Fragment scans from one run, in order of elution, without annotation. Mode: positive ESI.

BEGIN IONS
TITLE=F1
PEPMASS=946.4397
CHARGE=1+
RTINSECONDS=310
83.0496 6
107.0705 4
111.0442 17
129.0546 5
155.0701 100
156.0735 9
173.0807 30
199.0963 4
217.1068 39
218.1100 4
219.0761 45
220.0795 6
261.1328 9
263.1021 5
281.1127 7
325.1387 4
389.1800 6
433.2063 19
434.2096 4
435.1733 5
649.3057 9
929.4117 5
END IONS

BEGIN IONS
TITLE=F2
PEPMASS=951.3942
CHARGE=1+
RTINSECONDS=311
155.0703 3
173.0825 1
219.0763 1
759.3591 1
777.3651 1
907.4027 2
908.4230 1
951.3931 100
END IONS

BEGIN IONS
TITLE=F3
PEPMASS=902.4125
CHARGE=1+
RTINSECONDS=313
83.0497 6
111.0443 16
129.0547 5
155.0702 100
156.0734 9
173.0808 35
217.1069 38
218.1097 4
219.0762 47
220.0799 6
237.0866 4
261.1329 11
263.1025 5
281.1128 5
325.1393 4
389.1803 11
433.2068 13
435.1746 6
605.2801 7
885.3839 9
886.3881 5
END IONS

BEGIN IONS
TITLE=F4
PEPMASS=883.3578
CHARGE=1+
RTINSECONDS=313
83.0497 3
111.0443 6
129.0546 2
149.0710 2
155.0702 36
173.0808 13
199.0963 2
217.1069 15
219.0762 15
261.1332 3
263.1026 2
281.1122 2
325.1386 2
389.1804 4
433.2061 5
435.1763 2
605.2797 2
709.3183 2
735.2968 2
883.3574 100
END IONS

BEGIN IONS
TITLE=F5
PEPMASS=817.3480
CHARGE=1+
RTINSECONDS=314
83.0496 5
107.0718 5
111.0443 18
129.0547 5
149.0709 28
155.0701 100
156.0737 8
173.0808 30
175.0502 5
175.0865 10
193.0970 34
213.1021 5
217.1068 31
219.0762 52
220.0796 6
241.0971 4
259.1074 22
261.1330 11
303.1335 9
321.1440 10
323.1140 6
365.1702 15
367.1463 5
389.1798 14
433.2061 6
435.1745 5
537.2449 5
817.3471 9
END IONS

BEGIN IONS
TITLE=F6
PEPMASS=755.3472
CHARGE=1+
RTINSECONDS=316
83.0505 1
89.0602 2
103.0758 2
111.0443 4
127.0762 1
129.0560 1
133.0874 1
149.0709 2
155.0702 19
156.0735 2
173.0807 6
174.0869 1
193.1004 1
217.1069 7
219.0796 2
261.1324 2
389.1876 1
433.2063 3
434.2196 1
649.3151 1
693.3450 1
755.3450 100
END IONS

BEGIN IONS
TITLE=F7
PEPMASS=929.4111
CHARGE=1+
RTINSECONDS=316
83.0497 6
89.0602 5
111.0443 16
129.0546 6
155.0701 100
156.0735 8
173.0808 31
217.1068 39
218.1138 4
219.0762 39
220.0799 5
261.1329 8
281.1129 5
325.1391 5
389.1801 7
433.2065 17
435.1748 5
649.3063 7
END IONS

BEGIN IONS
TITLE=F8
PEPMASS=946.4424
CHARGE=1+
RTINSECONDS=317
83.0498 6
111.0443 17
129.0547 5
149.0708 7
155.0701 100
156.0759 9
173.0808 28
199.0966 4
215.1177 6
217.1069 39
218.1103 5
219.0762 38
220.0796 5
233.1282 7
251.0842 6
259.1070 7
261.1330 9
263.1029 4
281.1132 7
325.1453 5
389.1799 6
433.2064 20
434.2084 5
435.1748 5
649.3050 9
929.4093 7
END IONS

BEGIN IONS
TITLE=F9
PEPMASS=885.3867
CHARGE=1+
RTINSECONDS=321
83.0496 6
111.0443 17
127.0754 4
129.0546 5
155.0701 100
156.0735 8
173.0808 34
217.1069 36
219.0762 45
220.0794 5
261.1330 10
263.1024 5
281.1129 6
325.1391 6
389.1801 12
433.2065 10
435.1748 6
605.2800 5
END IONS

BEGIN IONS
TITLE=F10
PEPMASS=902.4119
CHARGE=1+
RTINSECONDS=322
83.0496 5
111.0443 17
129.0546 5
155.0701 100
156.0736 8
173.0808 34
217.1069 39
218.1101 4
219.0762 47
220.0795 6
237.0867 4
261.1330 11
263.1023 5
281.1125 8
325.1387 7
389.1801 13
433.2065 15
435.1748 7
605.2801 7
885.3851 7
END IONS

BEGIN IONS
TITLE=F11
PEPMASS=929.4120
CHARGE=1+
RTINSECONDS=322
83.0497 6
107.0705 5
111.0443 20
127.0754 4
155.0701 100
156.0735 9
173.0808 29
217.1069 42
218.1101 4
219.0762 47
220.0795 6
261.1330 9
263.1024 5
281.1128 8
325.1391 6
389.1802 7
433.2065 22
434.2096 5
435.1743 6
649.3060 8
END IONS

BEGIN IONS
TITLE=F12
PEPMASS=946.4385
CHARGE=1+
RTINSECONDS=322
83.0497 5
107.0705 5
111.0443 19
155.0701 100
156.0735 9
173.0808 30
199.0964 4
217.1069 42
218.1102 4
219.0762 49
220.0796 5
261.1330 10
263.1024 4
281.1129 9
325.1391 7
389.1803 6
433.2065 21
434.2099 5
435.1745 7
649.3060 9
929.4117 5
END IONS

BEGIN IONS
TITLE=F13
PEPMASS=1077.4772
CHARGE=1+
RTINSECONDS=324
83.0497 7
107.0705 5
111.0443 20
129.0547 5
149.0709 29
155.0702 100
156.0735 8
173.0808 29
175.0503 7
175.0868 8
193.0972 24
213.1021 10
215.1180 4
217.1070 31
219.0763 35
231.1125 6
241.0969 6
259.1075 31
260.1106 5
261.1333 6
303.1335 6
323.1135 7
365.1704 17
389.1805 4
433.2065 10
581.2710 5
END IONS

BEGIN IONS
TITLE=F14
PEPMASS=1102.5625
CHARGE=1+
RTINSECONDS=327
83.0497 7
89.0602 8
111.0443 16
127.0754 5
129.0546 5
137.0597 5
155.0701 100
156.0735 8
173.0808 32
199.0963 5
217.1068 25
261.1329 7
389.1802 6
433.2065 5
END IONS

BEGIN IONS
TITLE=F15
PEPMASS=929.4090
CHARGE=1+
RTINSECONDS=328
83.0497 6
107.0706 4
111.0443 16
127.0754 4
129.0547 6
155.0702 100
156.0736 12
173.0808 28
217.1069 35
218.1102 5
219.0763 36
220.0797 4
261.1331 8
281.1130 6
325.1393 5
389.1803 6
433.2067 17
434.2103 4
435.1724 5
649.3056 6
END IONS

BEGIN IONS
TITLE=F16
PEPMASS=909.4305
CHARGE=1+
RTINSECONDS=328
83.0496 6
111.0443 15
127.0755 4
155.0701 100
156.0735 8
173.0808 25
217.1068 24
261.1330 6
389.1801 6
433.2064 7
END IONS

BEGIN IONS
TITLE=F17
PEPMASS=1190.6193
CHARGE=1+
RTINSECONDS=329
83.0497 7
89.0602 12
111.0443 16
127.0754 5
129.0547 5
133.0859 6
137.0597 6
155.0702 100
156.0735 8
173.0808 32
199.0964 6
217.1069 26
261.1330 9
389.1801 6
433.2067 6
END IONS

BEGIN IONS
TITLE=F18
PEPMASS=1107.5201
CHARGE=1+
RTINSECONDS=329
111.0453 1
155.0702 6
156.0753 2
173.0835 2
200.2401 4
217.1093 1
242.2840 6
243.2893 1
529.2747 1
1107.5186 100
END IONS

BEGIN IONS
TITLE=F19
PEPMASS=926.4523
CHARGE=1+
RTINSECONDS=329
83.0497 6
111.0443 14
129.0547 4
155.0701 100
156.0735 9
173.0807 25
217.1068 23
261.1329 5
389.1800 5
433.2064 6
865.4045 4
909.4313 7
910.4342 4
END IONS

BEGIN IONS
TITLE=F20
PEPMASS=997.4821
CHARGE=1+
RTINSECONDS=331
83.0497 7
89.0601 5
111.0443 16
127.0752 4
129.0546 6
130.1589 5
155.0701 100
156.0735 8
173.0807 30
217.1068 26
261.1332 5
389.1795 7
433.2069 7
END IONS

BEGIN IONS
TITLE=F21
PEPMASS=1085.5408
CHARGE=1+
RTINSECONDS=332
83.0496 8
89.0602 8
111.0456 23
127.0753 4
129.0546 9
137.0599 4
155.0701 100
156.0735 10
173.0807 37
185.0805 5
199.0993 5
217.1068 29
218.1103 4
261.1333 7
389.1793 6
401.1806 6
433.2055 8
END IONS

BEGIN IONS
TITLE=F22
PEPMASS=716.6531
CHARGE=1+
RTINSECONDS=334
83.0505 9
87.0451 5
89.0602 22
101.0610 8
103.0757 37
111.0443 23
123.0814 7
129.0555 8
133.0878 9
147.1032 9
149.0711 18
155.0702 100
156.0736 16
173.0810 35
193.1003 10
217.1070 29
218.1141 8
219.0771 13
259.1116 4
261.1373 8
268.9828 8
270.3196 11
433.2148 4
END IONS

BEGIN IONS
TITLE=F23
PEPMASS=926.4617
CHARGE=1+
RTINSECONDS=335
83.0497 6
111.0443 17
129.0547 6
155.0701 100
156.0735 8
173.0808 30
199.0963 5
217.1068 30
261.1329 7
389.1800 7
433.2064 11
909.4304 6
END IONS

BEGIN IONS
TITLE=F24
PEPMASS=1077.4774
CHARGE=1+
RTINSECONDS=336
83.0496 8
107.0705 5
111.0442 23
129.0546 6
149.0708 31
155.0701 100
156.0735 8
173.0807 26
175.0502 5
175.0867 7
193.0970 25
213.1020 6
215.1176 4
217.1068 30
219.0761 35
231.1124 8
241.0968 8
259.1073 32
260.1104 4
261.1330 6
303.1332 8
323.1131 5
347.1596 4
365.1700 19
366.1733 4
433.2062 10
581.2703 5
END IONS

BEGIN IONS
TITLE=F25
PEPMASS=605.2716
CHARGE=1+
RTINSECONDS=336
83.0497 9
89.0602 5
101.0601 5
103.0757 5
111.0443 22
127.0755 6
129.0547 7
155.0702 100
156.0736 9
173.0808 39
208.1017 7
217.1069 38
218.1102 5
219.0762 11
261.1333 6
389.1808 5
END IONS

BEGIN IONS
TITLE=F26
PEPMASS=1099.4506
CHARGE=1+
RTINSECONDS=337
83.0497 5
111.0444 11
129.0562 3
155.0702 75
173.0809 20
199.0995 3
217.1070 26
219.0798 23
261.1334 5
263.1068 4
389.1881 7
433.2051 7
605.2900 3
1099.4573 100
END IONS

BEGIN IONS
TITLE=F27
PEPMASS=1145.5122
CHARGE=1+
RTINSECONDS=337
83.0497 7
111.0443 16
129.0547 5
155.0701 100
156.0736 8
173.0808 27
217.1069 31
219.0762 37
220.0795 4
261.1329 7
281.1127 4
389.1803 6
433.2065 12
649.3057 6
END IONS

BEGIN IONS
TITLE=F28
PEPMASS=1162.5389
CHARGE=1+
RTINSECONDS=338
83.0496 6
111.0443 17
129.0546 5
155.0701 100
156.0735 8
173.0808 27
217.1068 33
219.0762 36
220.0796 4
261.1329 7
263.1024 4
281.1127 4
389.1801 6
433.2064 14
435.1747 4
649.3065 6
END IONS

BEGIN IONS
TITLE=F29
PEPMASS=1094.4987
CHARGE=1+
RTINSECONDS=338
83.0497 5
107.0705 5
111.0443 20
129.0547 6
149.0709 30
155.0701 100
156.0736 8
173.0807 27
175.0501 6
175.0869 7
193.0970 25
213.1019 7
217.1069 35
219.0762 37
231.1130 8
241.0971 6
255.1331 4
259.1074 34
260.1150 5
261.1330 7
303.1335 8
323.1135 8
365.1703 20
389.1805 4
433.2065 12
581.2702 5
1077.4744 6
1078.4766 5
END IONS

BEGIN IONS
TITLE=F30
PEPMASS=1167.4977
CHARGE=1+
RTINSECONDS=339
75.0448 1
111.0445 1
151.0345 2
155.0702 11
156.0744 2
179.0986 1
218.1129 1
219.0779 1
220.0803 1
245.8276 1
251.0815 1
350.0569 1
433.2028 1
447.8040 1
1065.6874 1
1167.4940 100
END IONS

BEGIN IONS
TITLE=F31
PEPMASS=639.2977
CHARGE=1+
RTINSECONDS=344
83.0497 3
87.0445 1
89.0602 5
100.0523 3
101.0600 2
103.0757 4
111.0444 9
127.0755 1
129.0548 4
133.0861 3
149.0729 1
155.0702 29
156.0739 3
173.0808 14
174.0869 1
200.1041 4
200.2399 2
208.1016 7
217.1071 8
218.1106 1
219.0762 2
261.1335 3
270.3151 6
271.3180 2
308.1540 3
389.1802 2
639.2983 100
END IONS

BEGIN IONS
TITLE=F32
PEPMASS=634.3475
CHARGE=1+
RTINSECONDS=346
83.0497 11
89.0602 7
101.0601 12
103.0757 18
111.0443 41
127.0752 5
129.0547 25
147.0651 9
149.0709 6
155.0701 100
156.0735 10
173.0808 76
174.0840 8
183.1015 10
187.0965 7
201.1120 13
208.1019 5
217.1069 32
218.1102 5
219.0758 7
227.1278 7
245.1379 6
345.1542 5
373.1852 7
417.2114 8
545.2576 5
617.3159 25
618.3201 12
END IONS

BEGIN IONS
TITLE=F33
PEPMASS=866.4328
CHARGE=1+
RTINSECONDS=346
83.0496 6
101.0600 4
111.0442 22
127.0754 4
129.0546 8
155.0700 100
156.0734 10
173.0807 41
217.1068 28
389.1800 9
433.2064 5
849.4100 10
850.4130 6
END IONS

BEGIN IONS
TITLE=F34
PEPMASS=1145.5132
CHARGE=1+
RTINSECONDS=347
83.0496 7
111.0443 17
127.0754 4
129.0546 5
155.0701 100
156.0735 8
173.0807 26
217.1069 33
219.0761 37
220.0794 4
261.1329 7
281.1126 5
325.1389 5
389.1801 5
433.2064 12
649.3062 5
END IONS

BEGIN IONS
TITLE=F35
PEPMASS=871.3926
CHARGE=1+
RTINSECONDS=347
111.0456 1
155.0701 3
173.0806 1
217.1102 1
871.3925 100
END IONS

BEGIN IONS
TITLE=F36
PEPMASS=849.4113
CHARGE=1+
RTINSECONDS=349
83.0497 8
101.0600 5
111.0443 26
129.0546 8
155.0701 100
156.0735 9
173.0807 46
217.1068 30
227.1274 5
345.1539 4
389.1801 13
433.2065 7
849.4103 8
END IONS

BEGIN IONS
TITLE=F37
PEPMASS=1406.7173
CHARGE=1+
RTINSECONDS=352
83.0497 7
89.0602 9
111.0443 17
127.0755 5
129.0547 6
133.0859 4
137.0596 6
155.0701 100
156.0735 7
173.0807 30
199.0965 5
217.1068 23
261.1328 7
389.1798 5
433.2061 5
END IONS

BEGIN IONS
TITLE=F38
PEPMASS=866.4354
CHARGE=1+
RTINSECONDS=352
83.0497 7
101.0600 5
111.0443 21
129.0546 7
155.0701 100
156.0735 10
173.0808 40
217.1069 29
389.1801 9
433.2065 7
849.4103 13
850.4130 7
END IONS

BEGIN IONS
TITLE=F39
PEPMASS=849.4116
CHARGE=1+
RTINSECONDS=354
83.0497 8
101.0601 5
111.0443 24
127.0754 4
129.0547 9
155.0702 100
156.0735 8
173.0808 43
217.1069 26
227.1277 5
389.1801 10
433.2068 5
849.4127 6
END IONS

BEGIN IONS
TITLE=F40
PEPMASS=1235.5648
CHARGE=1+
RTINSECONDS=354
155.0726 13
200.2371 100
1235.5681 51
END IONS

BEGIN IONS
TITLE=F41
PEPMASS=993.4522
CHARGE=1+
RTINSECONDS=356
83.0497 8
111.0443 17
127.0754 5
129.0546 6
155.0701 100
156.0735 8
173.0808 41
217.1068 27
345.1540 4
389.1801 11
433.2065 4
END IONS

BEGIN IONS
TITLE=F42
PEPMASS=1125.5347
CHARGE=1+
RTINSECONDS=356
83.0497 7
111.0443 15
127.0754 4
129.0547 5
155.0701 100
156.0735 8
173.0807 23
217.1068 21
261.1328 5
389.1801 4
433.2063 5
END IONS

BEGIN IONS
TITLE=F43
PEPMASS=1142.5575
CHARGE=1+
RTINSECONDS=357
83.0497 7
111.0443 16
127.0754 4
129.0546 5
155.0701 100
156.0735 7
173.0807 25
217.1068 22
261.1329 5
389.1801 5
433.2063 6
END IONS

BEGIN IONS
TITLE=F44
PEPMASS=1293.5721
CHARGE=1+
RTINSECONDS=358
83.0497 8
111.0443 21
127.0754 4
129.0547 6
149.0709 25
155.0702 100
156.0735 7
173.0808 26
175.0503 6
175.0870 6
193.0971 22
213.1020 6
217.1069 30
219.0763 30
231.1127 8
241.0965 7
259.1075 33
261.1330 6
303.1339 8
323.1133 6
365.1703 15
433.2062 9
581.2717 4
END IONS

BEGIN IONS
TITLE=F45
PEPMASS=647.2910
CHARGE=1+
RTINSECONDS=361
83.0497 7
103.0757 10
111.0443 17
127.0754 4
129.0546 6
155.0701 100
156.0735 10
173.0808 26
217.1068 30
389.1800 4
END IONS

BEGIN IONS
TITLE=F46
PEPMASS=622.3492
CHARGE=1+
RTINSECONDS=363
89.0601 8
95.0163 5
103.0757 100
104.0790 6
111.0443 9
133.0860 5
147.0471 11
147.1014 29
155.0701 38
169.0347 4
173.0808 14
183.0502 5
191.0733 4
195.0502 17
217.1069 16
221.0655 6
225.0424 6
237.0790 12
255.0897 5
605.2804 9
END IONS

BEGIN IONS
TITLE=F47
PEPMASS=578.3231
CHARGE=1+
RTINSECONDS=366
89.0602 6
95.0163 4
103.0757 100
104.0790 6
147.0472 6
147.1015 25
155.0702 14
173.0808 4
183.0503 4
195.0503 9
217.1071 5
225.0428 4
237.0790 16
255.0897 7
281.1054 5
END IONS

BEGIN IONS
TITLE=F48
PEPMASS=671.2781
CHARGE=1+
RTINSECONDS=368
83.0497 11
89.0601 10
101.0611 5
103.0757 22
111.0443 21
127.0755 6
129.0547 7
147.1034 5
155.0701 100
156.0737 9
173.0807 23
200.2371 47
201.2404 9
208.1020 8
217.1068 19
219.0763 12
261.1330 6
301.1615 8
319.1723 25
389.1790 5
433.2069 4
493.2155 27
494.2193 9
END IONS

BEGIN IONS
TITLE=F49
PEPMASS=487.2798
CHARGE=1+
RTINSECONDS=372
83.0861 5
103.0757 8
123.0805 100
124.0838 9
155.0700 4
175.0501 12
193.0606 62
194.0643 6
297.1230 14
315.1334 33
316.1361 6
371.1962 5
411.2274 26
412.2303 8
END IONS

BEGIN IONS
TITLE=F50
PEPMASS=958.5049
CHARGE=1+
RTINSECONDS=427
89.0602 8
103.0757 82
111.0444 5
133.0858 4
147.0472 5
147.1015 16
155.0702 21
173.0809 6
217.1068 5
268.9780 6
283.0301 22
284.0305 6
285.0093 26
285.0449 4
286.0101 6
297.0458 100
298.0463 29
299.0437 8
301.0411 5
303.0190 6
309.0455 4
END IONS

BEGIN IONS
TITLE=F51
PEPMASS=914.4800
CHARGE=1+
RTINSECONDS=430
89.0602 8
103.0757 81
111.0444 5
133.0858 5
147.0471 4
147.1014 17
155.0701 15
173.0808 4
268.9778 6
283.0301 21
284.0303 5
285.0090 22
286.0097 6
297.0456 100
298.0461 27
299.0434 7
301.0405 5
303.0185 4
309.0451 5
341.0719 4
END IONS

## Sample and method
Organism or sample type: Homo sapiens
Instrument: Q Exactive
Preparation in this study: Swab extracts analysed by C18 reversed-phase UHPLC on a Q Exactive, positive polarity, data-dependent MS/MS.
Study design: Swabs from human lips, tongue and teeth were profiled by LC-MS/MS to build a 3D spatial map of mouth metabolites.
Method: C18 RP-UHPLC, Q Exactive, positive mode
Material: mouth swab
Data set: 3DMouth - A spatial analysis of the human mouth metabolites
